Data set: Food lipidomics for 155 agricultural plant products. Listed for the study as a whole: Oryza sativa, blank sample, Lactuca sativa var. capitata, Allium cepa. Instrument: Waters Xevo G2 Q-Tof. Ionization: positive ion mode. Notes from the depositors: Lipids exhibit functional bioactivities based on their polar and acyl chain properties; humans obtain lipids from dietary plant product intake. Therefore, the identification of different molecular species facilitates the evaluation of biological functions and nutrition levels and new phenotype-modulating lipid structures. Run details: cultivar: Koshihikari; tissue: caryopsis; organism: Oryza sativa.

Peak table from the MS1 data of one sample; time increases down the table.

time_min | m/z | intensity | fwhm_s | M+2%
7.68 | 906.734 | 1.3e3 | 4 | -
7.68 | 898.702 | 1.1e3 | 6 | -
7.68 | 684.663 | 8.2e2 | 6 | -
7.68 | 869.704 | 8.1e2 | 6 | -
7.68 | 885.697 | 6.4e2 | 4 | -
7.68 | 193.127 | 6.2e2 | 4 | -
7.70 | 837.664 | 6.7e2 | 6 | -
7.72 | 904.786 | 1.2e3 | 12 | -
7.72 | 309.228 | 6.5e2 | 5 | -
7.72 | 255.159 | 6.3e2 | 27 | -
7.72 | 961.828 | 6.2e2 | 5 | -
7.73 | 778.674 | 6.1e2 | 7 | -
7.73 | 930.829 | 6.0e2 | 8 | -
7.75 | 937.720 | 1.6e3 | 8 | 32
7.75 | 923.747 | 1.2e3 | 10 | -
7.75 | 930.806 | 9.8e2 | 8 | -
7.75 | 245.138 | 9.0e2 | 8 | -
7.75 | 904.798 | 8.4e2 | 6 | -
7.75 | 972.826 | 7.8e2 | 7 | -
7.75 | 879.753 | 6.7e2 | 10 | -
7.75 | 155.107 | 6.1e2 | 24 | -
7.75 | 918.678 | 5.9e2 | 3 | -
7.76 | 911.707 | 1.8e3 | 10 | 41
7.76 | 103.113 | 1.2e3 | 17 | -
7.76 | 947.774 | 1.0e3 | 10 | -
7.76 | 750.701 | 9.7e2 | 8 | -
7.76 | 267.127 | 8.1e2 | 12 | -
7.76 | 141.093 | 6.1e2 | 7 | -
7.78 | 399.349 | 9.3e2 | 31 | -
7.78 | 1032.886 | 6.1e2 | 5 | -
7.80 | 857.727 | 8.0e2 | 7 | -
7.80 | 947.801 | 8.0e2 | 5 | -
7.80 | 444.400 | 6.6e2 | 6 | -
7.82 | 847.677 | 1.8e3 | 5 | -
7.82 | 946.768 | 1.7e3 | 8 | -
7.82 | 767.701 | 1.3e3 | 9 | -
7.82 | 691.599 | 1.2e3 | 8 | -
7.82 | 151.096 | 8.2e2 | 12 | -
7.82 | 863.641 | 8.0e2 | 8 | -
7.83 | 883.749 | 1.4e3 | 7 | 37
7.83 | 930.786 | 1.2e3 | 9 | -
7.83 | 153.093 | 7.9e2 | 5 | -
7.83 | 371.319 | 7.1e2 | 12 | -
7.84 | 169.086 | 1.3e3 | 16 | -
7.84 | 151.100 | 1.2e3 | 32 | -
7.84 | 804.704 | 6.9e2 | 4 | -
7.86 | 149.932 | 1.7e3 | 51 | -
7.86 | 171.148 | 1.1e3 | 28 | -
7.86 | 882.791 | 6.0e2 | 8 | -
7.88 | 183.098 | 1.2e3 | 12 | -
7.90 | 797.656 | 1.7e3 | 6 | -
7.90 | 873.688 | 1.5e3 | 7 | -
7.90 | 833.732 | 1.4e3 | 7 | -
7.90 | 183.103 | 1.0e3 | 29 | -
7.90 | 943.809 | 9.3e2 | 5 | -
7.90 | 907.788 | 8.9e2 | 9 | -
7.90 | 449.334 | 7.3e2 | 7 | -
7.90 | 831.718 | 7.2e2 | 4 | -
7.91 | 873.702 | 1.0e3 | 10 | -
7.91 | 399.340 | 9.2e2 | 9 | -
7.91 | 195.127 | 9.2e2 | 29 | -
7.91 | 237.172 | 7.0e2 | 17 | -
7.94 | 910.771 | 1.6e3 | 9 | -
7.94 | 171.102 | 6.1e2 | 15 | -
7.94 | 970.840 | 6.1e2 | 12 | -
7.97 | 938.780 | 1.5e3 | 10 | -
7.97 | 950.796 | 1.4e3 | 9 | -
7.97 | 979.821 | 7.9e2 | 6 | -
7.97 | 906.806 | 6.8e2 | 8 | -
8.00 | 190.955 | 1.4e3 | 24 | -
8.02 | 696.636 | 1.8e3 | 8 | -
8.02 | 946.844 | 1.4e3 | 13 | -
8.02 | 697.626 | 1.2e3 | 8 | -
8.02 | 823.690 | 1.1e3 | 9 | -
8.02 | 781.714 | 7.4e2 | 15 | -
8.05 | 948.777 | 1.6e3 | 10 | -
8.05 | 974.861 | 1.2e3 | 10 | -
8.07 | 961.824 | 1.7e3 | 10 | -
8.07 | 867.673 | 1.7e3 | 7 | -
8.07 | 914.787 | 1.5e3 | 11 | -
8.07 | 932.803 | 8.9e2 | 10 | -
8.07 | 239.125 | 7.3e2 | 13 | -
8.07 | 860.745 | 6.6e2 | 12 | -
8.07 | 860.782 | 6.2e2 | 10 | -
8.10 | 930.802 | 1.3e3 | 8 | -
8.10 | 888.782 | 9.0e2 | 9 | -
8.12 | 228.197 | 1.5e3 | 16 | -
8.12 | 155.103 | 7.6e2 | 6 | -
8.12 | 420.330 | 6.6e2 | 14 | -
8.14 | 279.164 | 1.7e3 | 11 | -
8.14 | 807.718 | 1.1e3 | 8 | -
8.14 | 987.852 | 9.2e2 | 16 | -
8.14 | 794.736 | 7.7e2 | 7 | -
8.16 | 279.155 | 1.7e3 | 18 | -
8.16 | 941.796 | 1.7e3 | 6 | -
8.16 | 227.128 | 1.1e3 | 13 | -
8.16 | 399.339 | 9.6e2 | 22 | -
8.16 | 693.632 | 7.4e2 | 5 | -
8.16 | 782.699 | 6.5e2 | 5 | -
8.16 | 959.813 | 6.0e2 | 10 | -
8.18 | 297.242 | 1.0e3 | 24 | -
8.18 | 103.112 | 9.6e2 | 20 | -
8.18 | 947.847 | 8.2e2 | 14 | -
8.18 | 213.112 | 6.5e2 | 17 | -
8.18 | 156.110 | 6.2e2 | 15 | -
8.21 | 972.862 | 6.7e2 | 10 | -
8.21 | 718.537 | 6.6e2 | 15 | -
8.24 | 988.648 | 1.6e3 | 8 | -
8.24 | 970.817 | 1.5e3 | 14 | -
8.24 | 1040.644 | 8.4e2 | 9 | -
8.27 | 897.323 | 1.2e3 | 8 | -
8.27 | 951.813 | 1.0e3 | 19 | -
8.30 | 895.802 | 1.3e3 | 10 | -
8.30 | 919.703 | 1.2e3 | 10 | -
8.33 | 890.773 | 9.5e2 | 14 | -
8.33 | 420.316 | 8.8e2 | 17 | -
8.37 | 782.723 | 1.8e3 | 12 | -
8.37 | 950.807 | 1.7e3 | 12 | -
8.37 | 682.659 | 1.2e3 | 15 | -
8.37 | 151.096 | 8.8e2 | 12 | -
8.37 | 904.792 | 8.3e2 | 8 | -
8.37 | 141.095 | 6.7e2 | 18 | -
8.37 | 207.160 | 6.2e2 | 36 | -
8.40 | 922.808 | 1.7e3 | 8 | -
8.40 | 183.102 | 8.3e2 | 8 | -
8.43 | 879.724 | 1.4e3 | 18 | -
8.43 | 796.741 | 8.0e2 | 17 | -
8.47 | 956.817 | 1.8e3 | 14 | -
8.56 | 599.504 | 1.0e3 | 10 | -
8.56 | 896.757 | 8.6e2 | 14 | -
8.60 | 955.844 | 1.5e3 | 12 | -
8.60 | 954.816 | 1.5e3 | 10 | -
8.60 | 195.121 | 6.1e2 | 31 | -
8.63 | 427.372 | 7.7e2 | 27 | -
8.67 | 171.150 | 1.3e3 | 17 | -
8.70 | 251.187 | 1.7e3 | 19 | -
8.70 | 279.159 | 1.4e3 | 12 | -
8.70 | 149.022 | 1.4e3 | 14 | -
8.70 | 837.767 | 1.2e3 | 14 | -
8.70 | 193.144 | 8.4e2 | 8 | -
8.70 | 211.134 | 6.2e2 | 25 | -
8.73 | 920.804 | 1.5e3 | 11 | -
8.77 | 848.389 | 1.8e3 | 8 | -
8.77 | 922.821 | 1.2e3 | 15 | -
8.77 | 810.750 | 1.2e3 | 18 | -
8.77 | 932.823 | 6.0e2 | 13 | -
8.80 | 873.754 | 6.2e2 | 17 | -
8.84 | 931.805 | 6.0e2 | 13 | -
8.91 | 899.767 | 1.4e3 | 9 | -
8.94 | 974.833 | 1.6e3 | 8 | -
8.94 | 1044.678 | 8.9e2 | 8 | -
8.94 | 975.862 | 6.2e2 | 12 | -
8.97 | 988.878 | 1.6e3 | 6 | -
8.97 | 836.778 | 1.4e3 | 14 | -
9.01 | 427.387 | 7.3e2 | 14 | -
9.05 | 690.618 | 1.1e3 | 8 | -
9.05 | 227.128 | 8.8e2 | 16 | -
9.08 | 872.770 | 7.9e2 | 21 | -
9.15 | 941.652 | 8.9e2 | 16 | -
9.18 | 860.785 | 8.3e2 | 9 | -
9.21 | 987.861 | 8.5e2 | 17 | -
9.21 | 149.926 | 7.1e2 | 15 | -
9.25 | 967.656 | 1.6e3 | 11 | -
9.25 | 902.408 | 1.1e3 | 11 | -
9.32 | 923.726 | 1.6e3 | 12 | -
9.32 | 986.869 | 1.4e3 | 16 | -
9.32 | 990.867 | 1.1e3 | 13 | -
9.32 | 838.789 | 7.3e2 | 22 | -
9.32 | 975.858 | 6.3e2 | 16 | -
9.36 | 901.813 | 1.5e3 | 25 | -
9.39 | 958.888 | 7.1e2 | 12 | -
9.39 | 157.086 | 6.3e2 | 12 | -
9.42 | 399.349 | 8.2e2 | 30 | -
9.42 | 193.145 | 7.7e2 | 28 | -
9.42 | 427.369 | 7.4e2 | 24 | -
9.42 | 875.779 | 6.3e2 | 20 | -
9.45 | 935.808 | 1.8e3 | 10 | -
9.45 | 998.876 | 1.7e3 | 11 | -
9.45 | 895.770 | 1.1e3 | 10 | -
9.45 | 199.175 | 8.2e2 | 12 | -
9.48 | 900.791 | 1.2e3 | 14 | -
9.48 | 420.316 | 1.1e3 | 26 | -
9.48 | 227.129 | 8.8e2 | 12 | -
9.48 | 155.108 | 7.1e2 | 20 | -
9.52 | 427.379 | 1.6e3 | 45 | -
9.52 | 251.184 | 1.6e3 | 19 | -
9.52 | 959.812 | 7.1e2 | 8 | -
9.54 | 409.384 | 1.3e3 | 18 | -
9.54 | 169.083 | 1.2e3 | 14 | -
9.54 | 996.870 | 9.9e2 | 9 | -
9.54 | 211.134 | 6.6e2 | 14 | -
9.54 | 848.766 | 6.3e2 | 18 | -
9.56 | 874.782 | 1.2e3 | 29 | -
9.56 | 899.777 | 9.9e2 | 28 | -
9.56 | 195.124 | 7.9e2 | 28 | -
9.56 | 151.097 | 7.7e2 | 43 | -
9.60 | 279.158 | 1.7e3 | 24 | -
9.60 | 251.186 | 1.4e3 | 35 | -
9.60 | 228.190 | 1.1e3 | 18 | -
9.60 | 877.776 | 6.7e2 | 12 | -
9.62 | 183.102 | 8.8e2 | 36 | -
9.62 | 721.684 | 8.0e2 | 7 | -
9.65 | 721.655 | 1.3e3 | 10 | -
9.68 | 423.398 | 1.8e3 | 14 | -
9.72 | 960.881 | 1.2e3 | 17 | -
9.72 | 927.758 | 9.9e2 | 10 | -
9.76 | 904.587 | 1.6e3 | 15 | -
9.76 | 1034.932 | 1.2e3 | 14 | -
9.76 | 942.821 | 1.1e3 | 14 | -
9.76 | 903.834 | 1.0e3 | 12 | -
9.76 | 978.849 | 8.9e2 | 12 | -
9.76 | 901.795 | 6.8e2 | 14 | -
9.82 | 251.188 | 1.4e3 | 18 | -
9.82 | 931.561 | 6.0e2 | 13 | -
9.85 | 1000.895 | 1.8e3 | 15 | -
9.85 | 1046.926 | 1.6e3 | 15 | -
9.85 | 149.932 | 1.6e3 | 42 | -
9.85 | 1060.950 | 1.0e3 | 16 | -
9.85 | 255.196 | 9.2e2 | 12 | -
9.85 | 1004.889 | 9.0e2 | 12 | -
9.91 | 190.961 | 1.2e3 | 11 | -
9.91 | 129.102 | 1.1e3 | 30 | -
9.91 | 399.343 | 1.0e3 | 11 | -
9.91 | 409.384 | 8.3e2 | 7 | -
9.91 | 898.783 | 7.0e2 | 41 | -
9.93 | 209.119 | 8.1e2 | 5 | -
9.94 | 211.131 | 9.2e2 | 21 | -
9.98 | 904.814 | 1.3e3 | 4 | -
9.98 | 970.887 | 1.0e3 | 7 | -
9.99 | 195.120 | 6.0e2 | 24 | -
10.00 | 1003.918 | 5.9e2 | 9 | -
10.01 | 977.786 | 1.5e3 | 5 | -
10.01 | 193.145 | 9.0e2 | 10 | -
10.01 | 923.791 | 7.7e2 | 10 | -
10.01 | 903.821 | 7.5e2 | 3 | -
10.01 | 1176.997 | 6.3e2 | 2 | -
10.02 | 169.087 | 1.0e3 | 5 | -
10.03 | 709.665 | 1.3e3 | 6 | -
10.03 | 227.128 | 1.0e3 | 4 | -
10.03 | 122.126 | 8.8e2 | 3 | -
10.03 | 923.815 | 8.5e2 | 4 | -
10.03 | 195.125 | 8.2e2 | 10 | -
10.03 | 824.758 | 6.9e2 | 7 | -
10.04 | 874.780 | 1.2e3 | 7 | -
10.04 | 900.794 | 1.1e3 | 10 | -
10.04 | 371.318 | 8.6e2 | 20 | -
10.04 | 155.111 | 6.3e2 | 4 | -
10.04 | 309.215 | 5.9e2 | 5 | -
10.05 | 213.109 | 9.1e2 | 5 | -
10.05 | 708.664 | 1.8e3 | 7 | -
10.05 | 694.651 | 1.3e3 | 8 | -
10.05 | 850.795 | 6.0e2 | 4 | -
10.06 | 190.965 | 1.0e3 | 9 | -
10.06 | 708.687 | 9.1e2 | 3 | -
10.07 | 188.959 | 1.2e3 | 9 | -
10.07 | 156.114 | 7.4e2 | 4 | -
10.07 | 949.822 | 7.1e2 | 2 | -
10.08 | 179.104 | 6.9e2 | 3 | -
10.09 | 395.369 | 5.9e2 | 4 | -
10.10 | 237.169 | 7.5e2 | 4 | -
10.11 | 251.186 | 1.6e3 | 19 | -
10.11 | 708.652 | 1.5e3 | 5 | -
10.11 | 1022.959 | 8.4e2 | 7 | -
10.12 | 901.779 | 6.4e2 | 7 | -
10.13 | 1036.935 | 1.6e3 | 6 | -
10.13 | 822.744 | 7.7e2 | 6 | -
10.13 | 929.778 | 6.7e2 | 7 | -
10.15 | 907.740 | 1.6e3 | 9 | -
10.15 | 977.907 | 1.0e3 | 9 | -
10.15 | 929.796 | 7.2e2 | 9 | -
10.15 | 950.863 | 6.5e2 | 9 | -
10.15 | 963.898 | 6.2e2 | 4 | -
10.16 | 423.401 | 1.1e3 | 8 | -
10.16 | 1023.947 | 1.1e3 | 9 | -
10.16 | 227.135 | 6.5e2 | 11 | -
10.19 | 151.102 | 1.0e3 | 11 | -
10.20 | 895.815 | 1.0e3 | 9 | -
10.20 | 449.339 | 8.7e2 | 14 | -
10.20 | 988.879 | 7.4e2 | 8 | -
10.20 | 123.082 | 7.0e2 | 11 | -
10.23 | 932.692 | 1.8e3 | 8 | -
10.23 | 1153.998 | 1.6e3 | 9 | -
10.23 | 1048.945 | 1.5e3 | 11 | 48
10.23 | 1003.895 | 1.4e3 | 11 | -
10.23 | 1062.969 | 1.2e3 | 8 | -
10.23 | 932.633 | 1.1e3 | 9 | -
10.23 | 990.908 | 7.5e2 | 10 | -
10.23 | 1006.900 | 6.5e2 | 9 | -
10.23 | 428.379 | 6.5e2 | 9 | -
10.23 | 477.368 | 6.5e2 | 12 | -
10.26 | 1002.903 | 1.4e3 | 12 | -
10.26 | 129.104 | 9.2e2 | 8 | -
10.26 | 371.319 | 8.2e2 | 17 | -
10.26 | 988.920 | 6.2e2 | 11 | -
10.28 | 237.163 | 8.4e2 | 7 | -
10.28 | 902.802 | 7.6e2 | 6 | -
10.28 | 211.132 | 7.3e2 | 9 | -
10.30 | 251.188 | 1.8e3 | 19 | -
10.30 | 156.114 | 8.3e2 | 7 | -
10.30 | 195.122 | 6.2e2 | 12 | -
10.31 | 900.791 | 8.3e2 | 13 | -
10.31 | 444.411 | 6.4e2 | 16 | -
10.33 | 309.225 | 9.9e2 | 7 | -
10.33 | 171.147 | 9.8e2 | 14 | -
10.34 | 193.144 | 1.1e3 | 14 | -
10.34 | 1029.902 | 9.4e2 | 3 | -
10.35 | 129.103 | 1.5e3 | 9 | -
10.35 | 151.097 | 1.2e3 | 10 | -
10.35 | 1075.955 | 6.8e2 | 7 | -
10.37 | 1074.971 | 8.7e2 | 8 | -
10.38 | 427.378 | 1.6e3 | 31 | -
10.38 | 1014.902 | 6.6e2 | 3 | -
10.40 | 399.348 | 1.3e3 | 29 | -
10.40 | 972.874 | 8.0e2 | 5 | -
10.40 | 227.132 | 6.7e2 | 9 | -
10.40 | 155.107 | 6.6e2 | 9 | -
10.41 | 195.124 | 8.9e2 | 13 | -
10.41 | 444.403 | 8.6e2 | 3 | -
10.42 | 449.335 | 9.1e2 | 10 | -
10.46 | 420.320 | 1.6e3 | 26 | -
10.46 | 151.100 | 8.3e2 | 5 | -
10.46 | 1010.906 | 6.6e2 | 5 | -
10.47 | 991.872 | 1.2e3 | 4 | -
10.47 | 227.128 | 9.3e2 | 21 | -
10.47 | 1059.933 | 6.4e2 | 3 | -
10.48 | 1055.951 | 1.2e3 | 4 | -
10.48 | 1059.990 | 1.1e3 | 6 | -
10.48 | 102.093 | 9.6e2 | 2 | -
10.48 | 371.315 | 6.5e2 | 4 | -
10.49 | 1012.920 | 1.5e3 | 7 | -
10.49 | 171.152 | 1.1e3 | 14 | -
10.49 | 229.147 | 8.7e2 | 2 | -
10.49 | 205.086 | 7.8e2 | 17 | -
10.49 | 338.342 | 6.2e2 | 17 | -
10.49 | 1101.993 | 6.0e2 | 7 | -
10.50 | 1054.942 | 1.2e3 | 5 | -
10.50 | 1041.933 | 9.9e2 | 2 | -
10.50 | 960.897 | 8.4e2 | 4 | -
10.50 | 309.228 | 6.2e2 | 3 | -
10.51 | 1100.975 | 1.2e3 | 7 | -
10.51 | 1000.927 | 6.0e2 | 12 | -
10.52 | 195.139 | 5.9e2 | 5 | -
10.53 | 1058.999 | 1.1e3 | 7 | -
10.53 | 169.088 | 9.3e2 | 13 | -
10.54 | 167.106 | 9.3e2 | 4 | -
10.54 | 951.816 | 8.1e2 | 6 | -
10.54 | 1000.905 | 7.3e2 | 2 | -
10.56 | 874.783 | 9.3e2 | 10 | -
10.56 | 111.092 | 7.6e2 | 9 | -
10.56 | 877.796 | 6.3e2 | 7 | -
10.57 | 902.820 | 6.9e2 | 4 | -
10.57 | 237.170 | 6.6e2 | 16 | -
10.58 | 951.843 | 1.0e3 | 6 | -
10.58 | 1157.016 | 9.9e2 | 8 | -
10.58 | 1129.000 | 8.9e2 | 9 | -
10.58 | 101.060 | 8.3e2 | 6 | -
10.58 | 129.108 | 7.4e2 | 6 | -
10.58 | 267.153 | 6.2e2 | 5 | -
10.59 | 171.149 | 1.5e3 | 16 | -
10.59 | 974.873 | 1.3e3 | 9 | -
10.59 | 151.096 | 9.5e2 | 9 | -
10.59 | 371.311 | 6.9e2 | 7 | -
10.60 | 949.883 | 1.1e3 | 13 | -
10.60 | 876.813 | 7.3e2 | 5 | -
10.61 | 129.104 | 1.2e3 | 8 | -
10.61 | 327.075 | 6.3e2 | 5 | -
10.63 | 955.805 | 1.8e3 | 9 | -
10.63 | 399.342 | 1.0e3 | 14 | -
10.63 | 910.855 | 7.4e2 | 8 | -
10.64 | 485.428 | 7.2e2 | 3 | -
10.66 | 1010.909 | 1.7e3 | 7 | -
10.66 | 449.342 | 7.9e2 | 5 | -
10.66 | 338.338 | 6.3e2 | 5 | -
10.67 | 193.143 | 1.7e3 | 12 | -
10.67 | 956.790 | 1.1e3 | 5 | -
10.67 | 1004.916 | 9.5e2 | 14 | -
10.67 | 1050.953 | 7.9e2 | 8 | -
10.67 | 280.162 | 6.1e2 | 7 | -
10.68 | 190.955 | 1.2e3 | 13 | -
10.68 | 1003.949 | 9.4e2 | 3 | -
10.68 | 157.089 | 8.0e2 | 6 | -
10.70 | 876.795 | 6.0e2 | 8 | -
10.71 | 183.102 | 9.0e2 | 27 | -
10.73 | 195.122 | 1.2e3 | 4 | -
10.73 | 157.086 | 1.1e3 | 6 | -
10.74 | 1032.950 | 6.4e2 | 9 | -
10.75 | 1031.951 | 1.3e3 | 6 | 21
10.76 | 188.959 | 1.4e3 | 23 | -
10.77 | 991.884 | 1.5e3 | 4 | -
10.77 | 399.347 | 1.2e3 | 8 | -
10.77 | 1076.982 | 1.1e3 | 13 | -
10.77 | 449.328 | 6.1e2 | 11 | -
10.79 | 1030.937 | 1.3e3 | 9 | -
10.79 | 129.101 | 1.1e3 | 10 | -
10.79 | 227.130 | 7.6e2 | 13 | -
10.80 | 207.157 | 7.3e2 | 6 | -
10.81 | 449.339 | 7.3e2 | 6 | -
10.84 | 923.889 | 1.1e3 | 6 | -
10.84 | 1057.936 | 1.0e3 | 8 | -
10.84 | 122.125 | 9.6e2 | 5 | -
